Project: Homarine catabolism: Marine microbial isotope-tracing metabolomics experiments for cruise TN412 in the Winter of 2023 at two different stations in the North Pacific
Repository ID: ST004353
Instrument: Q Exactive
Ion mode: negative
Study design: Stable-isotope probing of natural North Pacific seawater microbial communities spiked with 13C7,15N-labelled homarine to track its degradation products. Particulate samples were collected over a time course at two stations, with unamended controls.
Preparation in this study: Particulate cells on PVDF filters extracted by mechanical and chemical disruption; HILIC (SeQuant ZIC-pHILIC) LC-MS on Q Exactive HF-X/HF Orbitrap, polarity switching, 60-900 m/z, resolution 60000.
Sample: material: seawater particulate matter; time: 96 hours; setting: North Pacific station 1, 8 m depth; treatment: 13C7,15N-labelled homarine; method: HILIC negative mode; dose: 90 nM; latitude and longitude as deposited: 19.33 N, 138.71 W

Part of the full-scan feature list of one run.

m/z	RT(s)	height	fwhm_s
193.973	810	6.2e4	81
157.997	810	4.6e4	19
263.912	813	5.0e4	43
61.017	815	2.1e5	5
221.937	816	6.1e4	22
167.997	816	5.3e4	12
145.013	817	9.8e4	9
101.023	818	6.8e4	18
360.889	818	5.1e4	8
318.898	818	4.9e4	9
66.009	820	1.3e5	5
221.944	820	5.5e4	12
352.883	821	4.8e4	14
348.881	822	4.9e4	6
61.017	825	2.2e5	8
143.107	826	1.0e5	85
103.998	827	1.4e5	55
210.059	827	1.2e5	18
89.023	827	9.6e4	8
61.027	827	7.0e4	6
61.036	827	6.9e4	27
93.019	827	6.6e4	6
192.972	828	2.0e5	132
226.054	828	9.0e4	40
337.906	828	4.8e4	36
214.081	831	1.2e5	23
61.027	833	6.7e4	10
92.049	834	1.1e5	13
157.123	834	8.7e4	38
175.024	834	1.7e5	8
313.397	834	5.0e4	14
253.925	835	4.6e4	25
82.040	836	2.9e5	23
66.009	836	2.3e5	8
76.987	836	2.2e5	3
111.055	836	1.3e5	6
111.019	836	1.1e5	8
69.008	836	1.0e5	19
84.019	836	7.8e4	27
96.008	836	7.5e4	20
